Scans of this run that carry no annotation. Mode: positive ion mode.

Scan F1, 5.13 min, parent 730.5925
peak_mz: 60.0623, 355.2248, 490.8592, 562.8385, 566.8176, 608.7173, 608.8986, 624.8264, 625.8157, 668.8610, 670.7405, 686.8118, 686.8562, 689.5137, 730.5959
rel_int: 2.9, 2.9, 2.9, 2.9, 2.9, 2.9, 2.9, 2.9, 2.9, 2.9, 2.9, 5.9, 2.9, 2.9, 100.0

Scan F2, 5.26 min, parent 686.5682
peak_mz: 149.0217, 408.3158, 669.5267, 686.5679, 686.5753
rel_int: 6.1, 12.3, 12.3, 100.0, 68.7

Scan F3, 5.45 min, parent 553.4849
peak_mz: 84.0917, 283.1635, 536.4433, 536.4597, 536.4662, 536.4760, 553.4786, 553.4852, 553.4918
rel_int: 5.7, 11.4, 17.7, 23.4, 17.7, 23.4, 82.9, 100.0, 88.0

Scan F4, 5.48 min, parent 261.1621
peak_mz: 67.0591, 85.1052, 97.0078, 149.0199, 188.9393, 200.0694, 200.9697, 200.9758, 200.9938, 202.9656, 203.2173, 205.0968, 208.0780, 215.1024
rel_int: 50.0, 50.0, 50.0, 50.0, 50.0, 50.0, 50.0, 100.0, 50.0, 50.0, 50.0, 50.0, 50.0, 50.0

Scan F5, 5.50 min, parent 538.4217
peak_mz: 281.0562, 505.0880, 505.1102, 521.1411, 538.4219, 538.4285
rel_int: 7.5, 7.5, 11.7, 11.7, 65.4, 100.0

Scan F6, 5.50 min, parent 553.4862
peak_mz: 59.0612, 111.1099, 493.1752, 493.2097, 493.2599, 509.9930, 517.4642, 536.4468, 536.4534, 536.4632, 536.4697, 553.4822, 553.4888
rel_int: 3.4, 3.4, 3.4, 3.4, 3.4, 3.4, 3.4, 17.6, 17.6, 21.0, 21.0, 85.5, 100.0

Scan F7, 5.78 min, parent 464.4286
peak_mz: 74.0981, 431.0847, 447.1041, 447.1161, 447.1250, 447.3790, 447.3880, 447.3999, 447.4089, 447.4149, 447.4328, 464.4261, 464.4322
rel_int: 15.2, 15.2, 29.9, 29.9, 20.1, 20.1, 50.0, 60.3, 54.9, 50.0, 25.0, 45.1, 100.0

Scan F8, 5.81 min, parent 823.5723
peak_mz: 433.1730, 805.5192, 805.5353, 805.5473, 805.5634, 823.5640, 823.5721, 823.5803
rel_int: 4.4, 13.7, 13.7, 18.1, 22.5, 77.1, 73.1, 100.0

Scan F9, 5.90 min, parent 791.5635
peak_mz: 445.1498, 497.3511, 703.9542, 729.6570, 729.9471, 730.9362, 731.8647, 747.9059, 748.1146, 755.5062, 773.5468, 791.5538, 791.5618, 791.5698
rel_int: 5.4, 5.4, 5.4, 5.4, 5.4, 5.4, 5.4, 5.4, 5.4, 5.4, 10.9, 72.8, 100.0, 67.4

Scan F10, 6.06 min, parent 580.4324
peak_mz: 281.2477, 416.8673, 476.3582, 478.8469, 493.3190, 514.3987, 518.1291, 518.7822, 519.2199, 520.1153, 521.1373, 571.9077, 580.4338
rel_int: 4.4, 4.4, 4.4, 4.4, 4.4, 4.4, 4.4, 4.4, 4.4, 4.4, 4.4, 8.9, 100.0

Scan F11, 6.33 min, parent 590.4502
peak_mz: 124.0981, 590.4440, 590.4578
rel_int: 4.6, 100.0, 73.9

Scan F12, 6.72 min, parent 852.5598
peak_mz: 748.7790, 834.5768, 852.5505, 852.5587, 852.5711
rel_int: 8.1, 8.1, 100.0, 50.4, 58.1

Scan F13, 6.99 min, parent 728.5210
peak_mz: 133.0835, 728.5192, 728.5306
rel_int: 4.0, 100.0, 49.8

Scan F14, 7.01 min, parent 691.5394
peak_mz: 184.0675, 224.1519, 413.2958, 429.2302, 525.8774, 541.9524, 571.1893, 571.6655, 587.3654, 632.0737, 647.8646, 661.8678, 691.5341, 691.5415
rel_int: 10.9, 10.9, 10.9, 10.9, 10.9, 10.9, 10.9, 10.9, 10.9, 10.9, 10.9, 10.9, 100.0, 100.0

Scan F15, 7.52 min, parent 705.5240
peak_mz: 59.0645, 609.6826, 611.2710, 622.2289, 622.2889, 622.6555, 622.7260, 638.2969, 646.2101, 647.3204, 705.5246
rel_int: 3.1, 3.1, 3.1, 3.1, 3.1, 3.1, 3.1, 3.1, 3.1, 3.1, 100.0

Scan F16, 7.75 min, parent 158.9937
peak_mz: 75.0536, 98.9715, 98.9743, 98.9785, 99.9833, 114.0662, 116.9911, 158.9937
rel_int: 5.4, 50.0, 72.3, 100.0, 10.9, 16.8, 5.4, 22.3

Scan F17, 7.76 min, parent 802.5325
peak_mz: 184.0673, 780.5206, 802.5219, 802.5379
rel_int: 3.6, 7.1, 88.6, 100.0

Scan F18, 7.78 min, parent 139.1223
peak_mz: 68.0497, 70.0644, 82.0684, 96.9952, 97.0704, 97.0759, 97.0787, 97.9885, 97.9983, 110.0815, 111.0963, 121.0664, 139.1190, 139.1240
rel_int: 4.9, 4.9, 4.9, 4.9, 9.8, 9.8, 20.1, 4.9, 4.9, 4.9, 4.9, 4.9, 54.9, 100.0

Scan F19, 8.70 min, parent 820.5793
peak_mz: 184.0732, 820.5693, 820.5773, 820.5854
rel_int: 5.1, 100.0, 69.5, 67.5

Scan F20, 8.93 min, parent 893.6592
peak_mz: 806.5417, 806.5578, 806.5698, 806.5779, 806.5980, 834.6089, 835.5643, 835.5848, 893.6526, 893.6611, 893.6695
rel_int: 39.8, 100.0, 74.8, 45.1, 24.8, 19.9, 29.6, 34.5, 50.0, 54.8, 54.8

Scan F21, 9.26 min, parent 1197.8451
peak_mz: 804.5434, 805.5536, 808.5480, 808.5640, 808.5760, 808.5881, 808.5962, 830.5755, 1197.8282, 1197.8478, 1197.8624
rel_int: 16.5, 21.8, 33.0, 60.1, 66.5, 100.0, 55.3, 21.8, 67.0, 78.2, 71.8

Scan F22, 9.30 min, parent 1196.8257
peak_mz: 780.5489, 781.5400, 804.5291, 805.5352, 830.5528, 831.5588, 1196.8091, 1196.8190, 1196.8336, 1196.8434
rel_int: 6.8, 6.8, 6.8, 6.8, 6.8, 6.8, 49.3, 42.5, 100.0, 57.2

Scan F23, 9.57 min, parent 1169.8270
peak_mz: 785.5709, 843.6348, 1169.8363
rel_int: 13.2, 8.5, 100.0

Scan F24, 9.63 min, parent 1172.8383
peak_mz: 806.5701, 821.5905, 1172.8231, 1172.8328
rel_int: 10.2, 10.2, 57.9, 100.0

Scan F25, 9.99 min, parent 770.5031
peak_mz: 184.0716, 770.4924, 770.5002, 770.5081
rel_int: 6.0, 100.0, 99.4, 74.7

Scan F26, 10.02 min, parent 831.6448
peak_mz: 773.5782, 773.5900, 773.6057, 831.6368, 831.6490
rel_int: 60.7, 60.9, 41.4, 88.7, 100.0

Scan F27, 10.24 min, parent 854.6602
peak_mz: 751.5415, 796.5574, 796.5694, 796.5814, 796.5973, 796.6132, 796.6292, 854.6550, 854.6715
rel_int: 18.6, 42.1, 46.6, 70.6, 100.0, 61.5, 37.1, 61.5, 46.6

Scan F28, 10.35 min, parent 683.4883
peak_mz: 665.4702, 666.4291, 666.4473, 666.4546, 666.4655, 666.4765, 666.4838, 683.4827, 683.4974
rel_int: 9.6, 28.4, 80.7, 90.4, 86.2, 100.0, 62.4, 51.4, 46.8

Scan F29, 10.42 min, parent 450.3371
peak_mz: 58.8923, 59.0605, 59.0648, 59.0692, 59.0887, 60.0702, 60.0779, 141.1249, 150.1004, 151.0834, 226.0664, 249.0985, 283.2756, 343.2748, 346.1420, 450.3308, 450.3368, 450.3428
rel_int: 4.9, 20.1, 25.0, 20.1, 4.9, 4.9, 4.9, 4.9, 4.9, 4.9, 4.9, 4.9, 4.9, 4.9, 4.9, 95.1, 65.2, 100.0

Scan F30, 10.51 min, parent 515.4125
peak_mz: 88.1140, 102.1312, 143.0110, 143.0161, 161.0315, 329.1971, 329.2099, 329.2150, 329.2253, 515.4089
rel_int: 3.4, 3.4, 6.8, 14.0, 3.4, 10.6, 42.1, 34.9, 17.8, 100.0

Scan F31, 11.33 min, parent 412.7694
peak_mz: 319.1823, 319.1873, 319.1949, 319.1999, 320.1953, 412.7676
rel_int: 41.5, 74.8, 82.9, 91.0, 16.3, 100.0

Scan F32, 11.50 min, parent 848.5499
peak_mz: 790.5992, 790.6151, 848.5447, 848.5529, 848.5612
rel_int: 42.6, 46.8, 86.3, 80.2, 100.0

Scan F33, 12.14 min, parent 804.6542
peak_mz: 746.5607, 746.5877, 746.5993, 746.6109, 746.6224, 746.6379, 804.6486, 804.6647
rel_int: 22.3, 86.7, 94.2, 70.8, 78.4, 22.3, 100.0, 80.2

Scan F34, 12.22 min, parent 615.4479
peak_mz: 59.0614, 615.4467, 615.4537
rel_int: 5.4, 55.4, 100.0

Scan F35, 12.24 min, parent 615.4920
peak_mz: 606.9373, 615.4918, 615.4987
rel_int: 19.6, 100.0, 100.0

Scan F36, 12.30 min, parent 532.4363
peak_mz: 143.0178, 329.2077, 515.3777, 515.3969, 515.4034, 515.4162, 515.4258, 532.4363, 532.4429
rel_int: 13.1, 17.3, 21.5, 52.3, 91.2, 100.0, 56.1, 68.8, 64.6

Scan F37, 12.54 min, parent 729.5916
peak_mz: 339.2779, 340.2884, 391.3003, 393.2983, 462.2691, 565.8615, 585.1367, 587.5316, 588.5320, 597.5916, 625.7366, 649.8998, 729.5827, 729.6018
rel_int: 6.1, 6.1, 6.1, 6.1, 6.1, 6.1, 6.1, 6.1, 6.1, 6.1, 6.1, 6.1, 100.0, 49.7

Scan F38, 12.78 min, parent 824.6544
peak_mz: 184.0729, 785.6592, 824.6571, 824.6652
rel_int: 6.9, 28.5, 100.0, 93.0

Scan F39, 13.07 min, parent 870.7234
peak_mz: 811.6536, 812.6361, 812.6562, 812.6683, 812.6804, 870.7106, 870.7189, 870.7314
rel_int: 28.9, 47.0, 93.2, 96.6, 90.7, 100.0, 79.1, 78.2

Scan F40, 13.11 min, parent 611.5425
peak_mz: 59.0624, 611.5361
rel_int: 6.1, 100.0

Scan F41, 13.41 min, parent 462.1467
peak_mz: 341.0081, 341.0133, 429.0739, 429.0827, 429.0915, 429.0973, 443.8558, 445.0950, 445.1069, 445.1129, 445.1188, 445.1278, 445.1397, 462.1414, 462.1475, 462.1536
rel_int: 8.5, 13.2, 17.4, 43.4, 21.7, 26.0, 8.5, 26.0, 78.3, 91.1, 100.0, 65.1, 21.7, 100.0, 78.3, 56.6

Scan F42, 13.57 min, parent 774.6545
peak_mz: 184.0693, 774.6506, 774.6624
rel_int: 4.8, 76.1, 100.0

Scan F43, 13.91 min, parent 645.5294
peak_mz: 263.1846, 645.5250
rel_int: 6.0, 100.0

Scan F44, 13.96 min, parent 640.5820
peak_mz: 340.2991, 341.2955, 605.5276, 605.5485, 623.4983, 640.5762, 640.5869
rel_int: 11.4, 11.4, 17.6, 17.6, 11.4, 100.0, 46.6

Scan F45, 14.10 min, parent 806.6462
peak_mz: 806.5373, 806.5533, 806.5654, 806.5774, 806.5894, 806.5975, 806.6095, 806.6215, 806.6416, 806.6536, 806.6656, 806.7018, 807.1312
rel_int: 9.8, 16.1, 22.5, 22.8, 50.0, 70.3, 100.0, 79.7, 66.5, 66.2, 35.8, 6.3, 19.3

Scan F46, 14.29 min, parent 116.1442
peak_mz: 74.0970, 74.0994, 116.1429
rel_int: 10.0, 10.2, 100.0

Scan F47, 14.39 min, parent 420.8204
peak_mz: 338.9688, 411.8117, 420.8176, 420.8234
rel_int: 9.8, 9.8, 65.2, 100.0

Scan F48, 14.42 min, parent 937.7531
peak_mz: 877.6164, 879.6769, 879.6853, 879.7104, 879.7398, 937.7429, 937.7601
rel_int: 12.2, 49.2, 53.6, 61.4, 20.1, 100.0, 66.6

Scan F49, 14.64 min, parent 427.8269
peak_mz: 88.1150, 418.8399, 427.8254, 427.8313
rel_int: 3.6, 7.2, 100.0, 88.5

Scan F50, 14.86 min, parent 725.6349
peak_mz: 59.0592, 59.0635, 725.6277, 725.6391
rel_int: 19.4, 19.4, 100.0, 98.2

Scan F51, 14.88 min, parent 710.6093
peak_mz: 411.3648, 437.3471, 577.5142, 710.6012, 710.6087
rel_int: 11.4, 11.4, 11.4, 70.5, 100.0

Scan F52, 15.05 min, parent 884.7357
peak_mz: 575.4866, 884.7275, 884.7359, 884.7443
rel_int: 11.1, 69.6, 74.6, 100.0

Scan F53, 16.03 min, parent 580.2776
peak_mz: 301.1356, 301.1429, 302.1392, 302.1441, 302.1490, 302.1564, 580.2802
rel_int: 60.1, 100.0, 73.2, 80.4, 53.6, 33.3, 60.1

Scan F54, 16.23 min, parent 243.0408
peak_mz: 113.0576, 124.9702, 141.9954, 165.9923, 165.9960, 183.0204, 183.0242, 183.9735, 184.9810, 187.1530, 243.0409
rel_int: 12.2, 16.1, 20.0, 23.9, 20.0, 76.1, 100.0, 12.2, 12.2, 12.2, 68.2

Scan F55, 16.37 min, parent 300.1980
peak_mz: 89.0579, 133.0819, 177.1110, 242.0488, 283.1519, 283.1733, 283.1805, 283.1876, 283.2518, 300.1956, 300.2005
rel_int: 13.8, 8.9, 8.9, 13.8, 18.2, 100.0, 45.3, 27.1, 8.9, 36.5, 27.1

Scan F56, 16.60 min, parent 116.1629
peak_mz: 72.0834, 74.0982, 88.1137
rel_int: 5.0, 100.0, 2.4

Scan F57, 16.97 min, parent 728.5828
peak_mz: 133.0819, 567.0632, 728.5771, 728.5886
rel_int: 6.1, 12.2, 100.0, 80.5

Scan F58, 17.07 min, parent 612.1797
peak_mz: 355.0754, 507.9718, 612.1729, 612.1834
rel_int: 13.1, 13.1, 91.5, 100.0

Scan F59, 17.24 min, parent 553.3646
peak_mz: 509.0361, 553.3624, 553.3690
rel_int: 13.4, 63.4, 100.0

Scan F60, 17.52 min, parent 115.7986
peak_mz: 72.0811, 74.0982
rel_int: 5.6, 100.0

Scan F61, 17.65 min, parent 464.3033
peak_mz: 431.0849, 447.1014, 447.1074, 447.1133, 447.1253
rel_int: 36.6, 50.7, 100.0, 71.8, 64.8

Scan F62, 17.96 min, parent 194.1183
peak_mz: 58.0784, 59.0504, 68.0090, 101.0628, 111.8589, 119.0618, 131.1041, 134.0764, 135.0401, 135.0434, 135.0466, 135.0779, 149.0563, 152.0433, 152.0816, 177.1448, 194.1171, 194.1210
rel_int: 4.7, 4.7, 4.7, 4.7, 4.7, 4.7, 4.7, 4.7, 4.7, 19.2, 14.5, 4.7, 4.7, 4.7, 4.7, 9.3, 100.0, 95.3

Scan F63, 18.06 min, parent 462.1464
peak_mz: 341.0110, 341.0371, 429.0744, 429.0861, 429.0949, 445.0985, 445.1045, 445.1104, 445.1164, 445.1224, 445.1313, 445.1522, 462.1451
rel_int: 16.8, 10.9, 22.3, 33.2, 16.8, 22.3, 38.6, 44.6, 55.4, 60.9, 44.6, 16.8, 100.0

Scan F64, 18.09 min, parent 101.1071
peak_mz: 59.0493, 59.0590, 82.9978, 83.0042, 83.0519, 83.0982, 86.0922, 101.1067, 101.1096
rel_int: 5.2, 31.4, 5.2, 5.2, 5.2, 5.2, 5.2, 100.0, 57.7

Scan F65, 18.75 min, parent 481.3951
peak_mz: 481.0173, 481.1505, 481.2342, 481.2435, 481.2528, 481.2590, 481.2714, 481.2807, 481.3086, 481.3582, 481.3799, 481.3954, 481.4047, 481.8326
rel_int: 10.3, 15.4, 10.3, 10.3, 20.5, 25.6, 25.6, 20.5, 20.5, 15.4, 51.3, 84.6, 100.0, 5.1

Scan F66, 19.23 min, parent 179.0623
peak_mz: 59.0677, 72.0474, 91.0516, 119.0494, 120.9779, 148.9889, 179.0623
rel_int: 33.3, 66.6, 66.6, 66.6, 66.6, 100.0, 100.0

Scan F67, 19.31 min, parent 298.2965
peak_mz: 248.2402, 248.2447, 256.1696, 256.9503, 256.9572, 256.9639, 266.2485, 266.2554, 298.2960
rel_int: 56.5, 100.0, 32.6, 32.6, 78.3, 100.0, 78.3, 78.3, 67.4

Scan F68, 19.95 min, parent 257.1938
peak_mz: 59.0625, 196.9168, 240.1425
rel_int: 32.3, 100.0, 64.5

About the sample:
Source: Homo sapiens
Preparation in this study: Plasma lipid extraction; UPLC (ACQUITY H-Class) coupled to TripleTOF 5600 mass spectrometer.
Study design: Plasma lipidomics of women with cervical intraepithelial neoplasia grades 1 and 2/3, cervical cancer, and healthy controls. The study asks how plasma lipids change along progression from normal to precancer to cancer.
This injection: clinical group: cervical intraepithelial neoplasia grade 1; material: plasma
Data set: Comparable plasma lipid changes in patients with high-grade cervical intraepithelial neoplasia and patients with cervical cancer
